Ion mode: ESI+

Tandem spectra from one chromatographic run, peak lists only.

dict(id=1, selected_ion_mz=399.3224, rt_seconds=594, productMz=[113.0712, 117.9647, 124.9983, 162.0337, 175.0073, 183.9648, 197.0804, 209.1187, 217.1057, 225.0726, 227.9389, 228.9122, 245.1912, 253.0938, 277.0434, 295.1437, 311.3217, 319.3315, 335.1721, 339.1414, 341.2624, 355.1907, 368.1243, 379.0089, 393.9648, 394.9572, 397.1662, 397.2959, 397.3591, 397.4206], h=[0.21, 0.57, 0.22, 0.24, 0.22, 0.28, 0.21, 0.28, 0.28, 0.26, 0.27, 0.19, 0.24, 0.24, 0.38, 0.21, 0.31, 0.19, 0.34, 0.25, 0.20, 0.25, 0.18, 0.24, 0.27, 0.20, 0.21, 1.00, 0.29, 0.34])

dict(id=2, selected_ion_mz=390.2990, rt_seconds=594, productMz=[119.0832, 123.0791, 150.1095, 162.9887, 272.1538, 291.1138, 343.1579, 388.2813], h=[0.87, 0.83, 1.00, 0.70, 0.57, 0.67, 0.60, 0.67])

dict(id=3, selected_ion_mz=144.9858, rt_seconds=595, productMz=[80.9387, 90.9394, 92.9462, 108.0801, 121.9170, 121.9659, 126.0870, 131.9612, 132.9436, 133.9635, 144.9822], h=[0.02, 0.02, 0.03, 0.02, 0.03, 1.00, 0.03, 0.59, 0.03, 0.06, 0.26])

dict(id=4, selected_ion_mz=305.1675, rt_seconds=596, productMz=[169.0008, 201.1024, 201.8848, 244.8904, 263.8737, 264.8892, 267.0692, 303.1397, 303.1706, 303.3092], h=[0.37, 0.33, 0.37, 0.41, 0.35, 0.35, 0.39, 1.00, 0.76, 0.41])

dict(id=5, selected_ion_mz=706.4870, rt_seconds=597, productMz=[175.1306, 190.9029, 197.1141, 233.0447, 261.1278, 273.1842, 311.1770, 355.1613, 361.1998, 375.2402, 390.3173, 391.3037, 397.3847, 408.3373, 419.3251, 467.3092, 491.1704, 505.3284, 528.3805, 537.2816, 547.8525, 557.0184, 621.4431, 665.3989, 667.7629, 676.5052, 691.4769, 702.7595, 703.3670, 703.4688, 703.5353, 703.6008, 703.6530, 704.1790, 704.5080, 706.4816], h=[0.12, 0.12, 0.10, 0.07, 0.08, 0.07, 0.09, 0.10, 0.08, 0.10, 0.14, 0.08, 0.07, 0.12, 0.08, 0.07, 0.07, 0.11, 0.09, 0.12, 0.07, 0.08, 0.09, 0.09, 0.10, 0.07, 0.09, 0.09, 0.07, 0.17, 0.17, 0.08, 0.08, 0.11, 0.17, 1.00])

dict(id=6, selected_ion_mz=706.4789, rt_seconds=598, productMz=[99.0687, 101.0996, 224.1709, 244.1654, 255.1631, 273.8644, 277.1353, 332.2212, 337.2408, 339.1364, 390.3122, 505.3320, 515.2891, 538.3547, 567.4060, 687.4715, 698.8343, 703.2227, 703.3599, 703.4337, 704.0592, 704.3031, 704.4789, 704.6398, 704.8336, 706.4808], h=[0.07, 0.06, 0.08, 0.07, 0.08, 0.09, 0.06, 0.08, 0.06, 0.06, 0.18, 0.11, 0.06, 0.06, 0.07, 0.09, 0.06, 0.07, 0.09, 0.14, 0.07, 0.08, 0.10, 0.09, 0.09, 1.00])

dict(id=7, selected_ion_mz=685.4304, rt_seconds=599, productMz=[120.0542, 126.0827, 139.1422, 140.1390, 145.0455, 145.1008, 165.0589, 176.1393, 206.1389, 215.1461, 217.8744, 218.1039, 224.0992, 285.1958, 343.1476, 367.1643, 368.3671, 394.0153, 453.1114, 467.3055, 473.0853, 484.3931, 493.3179, 626.6077, 662.5167, 668.5810, 679.4546, 681.5574, 681.7834, 682.1342, 682.5749, 683.5196, 685.4345], h=[0.05, 0.05, 0.05, 0.05, 0.05, 0.07, 0.07, 0.05, 0.05, 0.05, 0.05, 0.04, 0.04, 0.06, 0.04, 0.04, 0.05, 0.05, 0.06, 0.05, 0.04, 0.05, 0.05, 0.04, 0.04, 0.04, 0.05, 0.04, 0.04, 0.11, 0.04, 0.09, 1.00])

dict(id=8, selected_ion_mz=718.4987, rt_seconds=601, productMz=[113.0724, 179.0686, 181.0303, 217.0830, 307.1140, 320.8829, 353.2478, 353.2721, 361.6981, 368.1922, 375.2263, 401.7409, 467.3115, 495.2612, 510.1226, 511.3347, 533.0227, 545.3859, 551.3248, 607.3842, 615.3475, 625.9680, 654.9537, 663.4468, 664.4499, 713.5180, 715.5529, 716.0297, 716.1479, 716.3338, 716.4388, 716.8104, 716.9769, 718.5037], h=[0.07, 0.07, 0.09, 0.06, 0.08, 0.07, 0.06, 0.08, 0.08, 0.08, 0.14, 0.08, 0.07, 0.08, 0.09, 0.08, 0.07, 0.06, 0.14, 0.15, 0.07, 0.08, 0.09, 0.33, 0.09, 0.07, 0.12, 0.08, 0.07, 0.08, 0.06, 0.06, 0.14, 1.00])

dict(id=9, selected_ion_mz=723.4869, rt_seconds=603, productMz=[327.0741, 383.1403, 439.2000, 440.2115, 495.2614, 496.2739, 551.3284, 607.3875, 608.3959, 663.4515, 664.4559, 665.4617, 685.4341, 686.4399, 687.4402, 720.8210, 721.1537, 721.4968], h=[0.02, 0.04, 0.06, 0.03, 0.08, 0.03, 0.09, 0.06, 0.03, 0.19, 0.09, 0.03, 1.00, 0.30, 0.06, 0.02, 0.03, 0.04])

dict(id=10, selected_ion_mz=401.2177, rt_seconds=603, productMz=[115.9626, 124.0437, 131.9841, 132.9916, 135.9722, 143.9711, 145.0976, 164.9587, 165.9379, 173.0852, 215.9801, 216.1842, 255.0660, 259.8696, 262.0505, 263.1778, 264.0338, 269.9420, 278.0757, 279.0766, 282.0726, 294.9716, 317.1301, 323.9590, 331.9773, 341.2706, 344.6577, 346.1674, 352.6796, 352.9412, 353.1797, 353.6725, 354.1870, 368.0093, 399.1598, 399.3073], h=[0.10, 0.05, 0.04, 0.05, 0.05, 0.05, 0.04, 0.05, 0.04, 0.08, 0.07, 0.04, 0.05, 0.05, 0.07, 0.05, 0.05, 0.05, 0.14, 0.08, 0.06, 0.08, 0.04, 0.07, 0.08, 0.05, 0.06, 0.06, 0.48, 0.06, 0.15, 0.19, 0.08, 0.04, 0.06, 1.00])

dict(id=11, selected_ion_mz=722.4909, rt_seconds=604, productMz=[327.0784, 383.1436, 384.1472, 439.2034, 440.2046, 495.2627, 496.2611, 551.3293, 552.3376, 607.3915, 608.3976, 663.4561, 664.4571, 665.4628, 685.4349, 686.4322, 719.5085, 720.8254], h=[0.07, 0.07, 0.02, 0.10, 0.04, 0.16, 0.06, 0.11, 0.04, 0.10, 0.04, 0.15, 0.11, 0.03, 1.00, 0.24, 0.02, 0.05])

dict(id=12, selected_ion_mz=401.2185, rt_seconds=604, productMz=[101.0612, 117.9524, 119.9579, 121.0642, 133.1030, 133.9740, 135.0418, 137.1227, 171.0331, 197.0813, 213.0312, 222.0173, 224.1015, 229.9255, 230.1436, 243.9199, 262.0535, 268.0638, 278.0829, 280.0820, 297.9758, 314.9896, 315.1894, 344.8796, 352.6819, 353.1801, 353.6817, 354.1754, 360.1917, 361.1855, 361.6946, 362.9561, 369.0049, 380.7092, 390.2086, 399.3069], h=[0.03, 0.05, 0.03, 0.05, 0.03, 0.06, 0.03, 0.04, 0.03, 0.03, 0.03, 0.07, 0.03, 0.03, 0.03, 0.04, 0.03, 0.03, 0.06, 0.03, 0.06, 0.03, 0.03, 0.03, 0.31, 0.16, 0.10, 0.05, 0.07, 0.07, 0.04, 0.04, 0.05, 0.04, 0.03, 1.00])

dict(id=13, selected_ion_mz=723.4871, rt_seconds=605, productMz=[327.0774, 383.1418, 439.2040, 495.2664, 496.2693, 551.3279, 552.3354, 607.3868, 663.4548, 664.4612, 685.4347, 686.4406, 687.4440, 720.8134, 721.1525, 721.4930], h=[0.06, 0.03, 0.05, 0.13, 0.03, 0.08, 0.04, 0.12, 0.14, 0.07, 1.00, 0.23, 0.05, 0.03, 0.04, 0.04])

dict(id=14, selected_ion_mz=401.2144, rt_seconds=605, productMz=[115.9650, 121.9525, 149.9738, 150.0900, 167.9383, 183.0608, 199.9232, 222.0132, 249.1857, 255.1152, 263.0561, 271.1426, 278.0894, 280.0863, 282.2308, 283.1704, 305.0122, 325.1341, 345.1490, 349.9886, 352.6796, 353.1775, 354.1770, 354.6704, 358.9964, 359.9951, 365.2052, 376.9992, 377.9941, 381.3072, 389.6717, 392.8561, 398.3101, 399.2004, 399.3064, 399.3690], h=[0.09, 0.05, 0.05, 0.04, 0.04, 0.05, 0.05, 0.06, 0.06, 0.04, 0.10, 0.06, 0.10, 0.06, 0.06, 0.05, 0.05, 0.05, 0.09, 0.06, 0.10, 0.09, 0.11, 0.10, 0.06, 0.11, 0.05, 0.04, 0.06, 0.04, 0.06, 0.05, 0.05, 0.05, 1.00, 0.05])

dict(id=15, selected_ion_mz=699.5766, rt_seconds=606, productMz=[99.0822, 115.0764, 145.0030, 157.1222, 173.0798, 175.0342, 198.0754, 205.0071, 281.2542, 297.1766, 305.8687, 325.2230, 331.2089, 389.2518, 409.2606, 415.2462, 418.2256, 441.3231, 447.4522, 449.7273, 467.3109, 496.8280, 525.8494, 575.1318, 590.2339, 603.4041, 619.9117, 632.9308, 680.4609, 689.4719, 696.1293, 696.4845, 696.9832, 697.4763, 697.5479, 699.5793], h=[0.07, 0.06, 0.07, 0.06, 0.05, 0.05, 0.04, 0.04, 0.08, 0.05, 0.06, 0.06, 0.04, 0.08, 0.05, 0.06, 0.05, 0.07, 0.05, 0.07, 0.09, 0.04, 0.05, 0.08, 0.05, 0.04, 0.05, 0.05, 0.07, 0.06, 0.04, 0.40, 0.30, 0.14, 0.14, 1.00])

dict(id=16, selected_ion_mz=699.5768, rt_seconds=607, productMz=[133.9745, 151.0728, 154.9694, 166.1266, 175.1399, 191.8981, 223.0606, 247.8300, 274.2318, 307.2511, 310.0278, 329.1989, 379.7438, 380.2543, 387.0920, 389.2556, 415.0766, 438.2909, 451.2310, 493.8364, 495.3494, 505.3362, 583.4015, 662.4822, 696.0197, 696.2044, 696.4782, 696.9933, 697.4945, 697.5301, 697.6426, 697.9358, 698.0022, 699.5769], h=[0.04, 0.05, 0.04, 0.04, 0.05, 0.05, 0.04, 0.06, 0.05, 0.05, 0.04, 0.06, 0.04, 0.05, 0.04, 0.06, 0.05, 0.12, 0.05, 0.04, 0.07, 0.04, 0.04, 0.04, 0.11, 0.05, 0.33, 0.35, 0.16, 0.09, 0.04, 0.05, 0.14, 1.00])

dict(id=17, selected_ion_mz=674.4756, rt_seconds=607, productMz=[101.0990, 179.1243, 217.1012, 239.0848, 253.2960, 265.1844, 281.1331, 294.1680, 306.7176, 314.3271, 358.9432, 376.9847, 386.2043, 391.3129, 395.3292, 410.9303, 415.2450, 417.3106, 422.0685, 434.2993, 443.1332, 470.4073, 491.0052, 505.3296, 519.9966, 526.3031, 555.3732, 604.5338, 613.8943, 671.3231, 671.3775, 671.9877, 672.3952, 672.4610, 672.5182, 674.4722], h=[0.09, 0.09, 0.07, 0.05, 0.07, 0.05, 0.07, 0.05, 0.08, 0.08, 0.10, 0.07, 0.05, 0.06, 0.06, 0.07, 0.05, 0.24, 0.06, 0.06, 0.06, 0.08, 0.05, 0.06, 0.09, 0.07, 0.05, 0.06, 0.07, 0.07, 0.09, 0.08, 0.06, 0.11, 0.08, 1.00])

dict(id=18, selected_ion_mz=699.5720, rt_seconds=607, productMz=[101.0909, 123.0388, 136.0549, 186.1260, 217.1068, 218.1044, 257.0763, 267.1762, 310.3318, 331.2112, 345.2286, 366.2400, 397.2808, 400.7555, 438.7833, 441.3178, 447.0190, 447.2814, 466.2995, 467.3127, 469.3475, 507.3164, 530.3721, 553.4198, 619.0689, 640.4360, 661.9669, 674.5182, 696.4870, 696.9888, 697.4941, 697.5709, 697.6171, 697.7829, 697.9943, 699.5761], h=[0.04, 0.06, 0.07, 0.07, 0.06, 0.04, 0.06, 0.04, 0.05, 0.06, 0.05, 0.06, 0.07, 0.05, 0.05, 0.08, 0.04, 0.06, 0.05, 0.07, 0.05, 0.06, 0.06, 0.05, 0.06, 0.05, 0.07, 0.04, 0.16, 0.24, 0.21, 0.13, 0.06, 0.04, 0.12, 1.00])

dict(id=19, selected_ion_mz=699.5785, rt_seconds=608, productMz=[117.0892, 130.1003, 139.0725, 177.1244, 198.1248, 203.0602, 209.0835, 237.1089, 247.8388, 267.1517, 309.2754, 342.2145, 375.1127, 405.0766, 416.3288, 467.3077, 472.2818, 553.8569, 573.3818, 582.4279, 594.8838, 613.0042, 656.3694, 662.4473, 669.4340, 695.9136, 696.4891, 696.9961, 697.1729, 697.5044, 699.5738], h=[0.07, 0.04, 0.04, 0.06, 0.06, 0.04, 0.05, 0.06, 0.05, 0.05, 0.04, 0.04, 0.04, 0.04, 0.05, 0.05, 0.08, 0.05, 0.05, 0.04, 0.04, 0.04, 0.07, 0.04, 0.04, 0.04, 0.30, 0.11, 0.04, 0.20, 1.00])

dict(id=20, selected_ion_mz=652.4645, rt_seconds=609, productMz=[81.0298, 151.0305, 196.0846, 209.0884, 209.1271, 230.9881, 249.1152, 264.0323, 284.2887, 288.9933, 321.2336, 343.2635, 344.2434, 397.2947, 397.3678, 487.3122, 489.0216, 520.2242, 581.3336, 581.5797, 596.3128, 605.9756, 615.4295, 622.1534, 630.3085, 639.8779, 649.3076, 649.4573, 649.5766, 650.4911, 650.9522, 652.4668], h=[0.08, 0.08, 0.10, 0.10, 0.10, 0.11, 0.09, 0.09, 0.08, 0.10, 0.11, 0.08, 0.15, 0.13, 0.12, 0.08, 0.08, 0.08, 0.10, 0.09, 0.09, 0.11, 0.11, 0.10, 0.13, 0.10, 0.08, 0.13, 0.10, 0.30, 0.08, 1.00])

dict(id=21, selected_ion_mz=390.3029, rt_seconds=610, productMz=[90.9714, 123.0420, 154.9413, 171.0961, 177.1139, 184.9749, 191.0467, 209.0869, 256.1010, 261.0928, 281.0516, 281.9702, 287.1516, 311.1530, 313.1837, 331.2250, 340.8077, 348.2180, 349.2651, 352.6829, 388.2035, 388.2532, 390.3085], h=[0.03, 0.06, 0.03, 0.03, 0.03, 0.04, 0.03, 0.03, 0.03, 0.04, 0.04, 0.04, 0.04, 0.04, 0.03, 0.03, 0.03, 0.04, 0.03, 0.04, 0.03, 0.04, 1.00])

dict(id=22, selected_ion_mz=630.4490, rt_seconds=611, productMz=[118.9582, 123.0364, 137.0604, 178.9982, 191.1114, 231.0566, 251.1728, 255.0771, 275.0080, 285.2758, 312.3071, 314.3075, 326.2981, 337.1620, 361.0755, 365.0572, 374.0926, 410.2592, 416.9021, 463.0255, 463.1486, 484.9495, 499.2038, 539.9728, 541.3393, 541.8497, 569.2775, 571.2502, 585.9843, 596.3748, 627.2607, 627.3890, 627.4764, 627.5344, 628.5164, 630.4510], h=[0.05, 0.06, 0.05, 0.07, 0.10, 0.06, 0.06, 0.08, 0.09, 0.08, 0.07, 0.06, 0.08, 0.06, 0.05, 0.05, 0.06, 0.05, 0.05, 0.05, 0.05, 0.06, 0.06, 0.08, 0.07, 0.07, 0.05, 0.07, 0.06, 0.05, 0.09, 0.06, 0.05, 0.06, 0.07, 1.00])

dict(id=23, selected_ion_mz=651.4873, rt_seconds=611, productMz=[113.1223, 117.0906, 147.0975, 191.0602, 206.0969, 215.0852, 218.0737, 223.0933, 229.0415, 249.1065, 264.2872, 265.2722, 309.1306, 309.2952, 337.2158, 339.1854, 422.4448, 463.2537, 473.1729, 483.0572, 483.2471, 487.2239, 590.4627, 604.0815, 622.9769, 648.3370, 648.6151, 649.0927, 649.2026, 649.4423, 649.5106, 649.5682], h=[0.45, 0.53, 0.42, 0.34, 0.68, 0.66, 0.36, 0.38, 0.34, 0.42, 0.34, 0.45, 0.34, 0.47, 0.45, 0.34, 0.34, 0.32, 0.34, 0.36, 0.38, 0.40, 0.43, 0.36, 0.51, 0.64, 0.64, 0.36, 0.32, 1.00, 0.32, 0.64])

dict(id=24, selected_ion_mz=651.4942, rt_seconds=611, productMz=[149.1296, 181.0866, 233.1733, 257.0640, 280.1533, 282.2913, 289.0004, 295.1038, 304.0439, 333.0447, 355.2780, 394.3643, 401.2372, 410.2719, 418.3349, 459.2589, 460.2997, 484.1256, 486.3727, 504.3575, 523.3297, 527.2245, 533.2522, 592.9875, 611.0005, 613.9046, 616.0245, 616.4429, 618.0272, 621.4332, 623.4694, 645.3066, 648.4473, 649.4431, 649.5551, 651.4875], h=[0.07, 0.07, 0.10, 0.09, 0.07, 0.08, 0.08, 0.06, 0.08, 0.07, 0.07, 0.07, 0.09, 0.08, 0.10, 0.07, 0.06, 0.08, 0.10, 0.06, 0.09, 0.06, 0.06, 0.10, 0.07, 0.08, 0.07, 0.06, 0.07, 0.06, 0.06, 0.09, 0.09, 0.22, 0.11, 1.00])

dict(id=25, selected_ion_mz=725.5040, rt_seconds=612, productMz=[107.9669, 108.0885, 157.1221, 179.0657, 184.8865, 196.1369, 251.1287, 281.9818, 317.0480, 331.2327, 341.1144, 393.2311, 495.2732, 543.4992, 553.8644, 554.3726, 566.9977, 613.4141, 662.8616, 664.4561, 682.9889, 685.3486, 685.4349, 686.4508, 687.0986, 687.4358, 692.4255, 721.4895, 721.8320, 722.6144, 723.0054, 723.2885, 723.5081, 723.5851, 723.6835, 725.4981], h=[0.08, 0.11, 0.11, 0.10, 0.08, 0.10, 0.10, 0.09, 0.09, 0.08, 0.08, 0.11, 0.10, 0.09, 0.10, 0.10, 0.12, 0.09, 0.08, 0.10, 0.09, 0.12, 0.50, 0.48, 0.09, 0.17, 0.16, 0.08, 0.10, 0.11, 0.10, 0.12, 0.08, 0.12, 0.09, 1.00])

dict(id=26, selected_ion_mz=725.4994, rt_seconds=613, productMz=[107.9648, 117.0937, 155.0787, 175.1347, 215.1503, 233.1728, 263.1568, 278.7154, 291.1237, 297.2369, 382.2510, 389.2668, 418.3182, 420.3074, 435.3217, 435.3643, 437.1876, 477.5630, 495.6722, 550.0074, 583.3162, 665.3455, 678.0985, 684.9670, 685.0368, 685.4310, 685.9621, 686.4388, 711.4922, 720.9801, 721.9970, 722.5065, 723.2007, 723.2830, 723.5778, 725.4978], h=[0.13, 0.09, 0.09, 0.12, 0.14, 0.09, 0.10, 0.13, 0.09, 0.09, 0.09, 0.09, 0.14, 0.10, 0.13, 0.08, 0.11, 0.10, 0.09, 0.09, 0.09, 0.11, 0.13, 0.11, 0.08, 0.97, 0.10, 0.48, 0.10, 0.09, 0.09, 0.08, 0.09, 0.08, 0.15, 1.00])

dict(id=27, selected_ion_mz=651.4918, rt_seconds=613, productMz=[80.9474, 133.0863, 135.1115, 153.0541, 173.0819, 180.0424, 181.0858, 195.0965, 196.1108, 205.0420, 217.0811, 239.1608, 249.1476, 256.1148, 284.0879, 309.1278, 309.1630, 321.1317, 337.1077, 361.1653, 366.1832, 371.0381, 415.2351, 465.9741, 482.3293, 486.3227, 553.3450, 591.5838, 615.4463, 626.9505, 635.5465, 649.3384, 649.3759, 649.4424, 649.5969, 651.4926], h=[0.09, 0.09, 0.06, 0.08, 0.05, 0.05, 0.07, 0.05, 0.06, 0.07, 0.07, 0.08, 0.06, 0.06, 0.06, 0.06, 0.05, 0.05, 0.07, 0.05, 0.12, 0.06, 0.08, 0.05, 0.06, 0.05, 0.06, 0.06, 0.07, 0.05, 0.05, 0.05, 0.05, 0.11, 0.07, 1.00])

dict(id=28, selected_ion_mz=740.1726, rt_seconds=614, productMz=[123.0386, 150.0614, 187.1246, 239.0238, 249.1071, 313.1914, 321.0857, 342.3461, 345.2369, 389.2693, 390.3104, 427.4016, 433.2720, 436.1663, 437.2026, 439.2187, 445.3983, 480.0164, 512.9874, 547.8553, 549.3490, 553.3765, 582.3901, 613.4068, 649.1207, 688.7308, 697.0255, 735.3099, 737.5030, 737.5660, 737.5969, 738.4910, 738.5528, 738.6119, 740.1696], h=[0.15, 0.15, 0.14, 0.15, 0.17, 0.21, 0.19, 0.18, 0.17, 0.29, 0.18, 0.22, 0.16, 0.19, 0.18, 0.17, 0.16, 0.15, 0.18, 0.18, 0.16, 0.26, 0.17, 0.15, 0.22, 0.15, 0.19, 0.18, 0.37, 0.20, 0.28, 0.44, 1.00, 0.18, 0.72])

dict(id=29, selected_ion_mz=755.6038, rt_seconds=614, productMz=[123.0421, 170.9435, 175.1341, 204.0529, 209.0757, 215.0197, 253.1840, 273.1856, 281.8474, 286.8620, 301.1180, 339.1569, 341.1578, 366.9883, 410.1169, 431.2221, 546.3266, 589.4797, 590.4870, 599.4191, 621.4519, 640.9201, 667.9630, 712.8980, 722.4536, 723.4891, 748.0790, 751.5132, 751.6514, 752.4869, 752.7043, 753.3919, 753.5986, 754.0012, 754.0440, 755.6041], h=[0.06, 0.09, 0.06, 0.05, 0.06, 0.07, 0.06, 0.05, 0.09, 0.07, 0.05, 0.09, 0.07, 0.06, 0.06, 0.07, 0.07, 0.22, 0.12, 0.08, 0.05, 0.07, 0.06, 0.06, 0.05, 0.12, 0.07, 0.09, 0.05, 0.09, 0.10, 0.05, 0.08, 0.08, 0.06, 1.00])

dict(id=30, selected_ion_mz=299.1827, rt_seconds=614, productMz=[121.0611, 133.0770, 154.9854, 224.0739, 252.8596, 253.1828, 283.1755, 297.1780, 299.1794], h=[0.06, 0.09, 0.07, 0.05, 0.04, 0.09, 0.14, 0.09, 1.00])
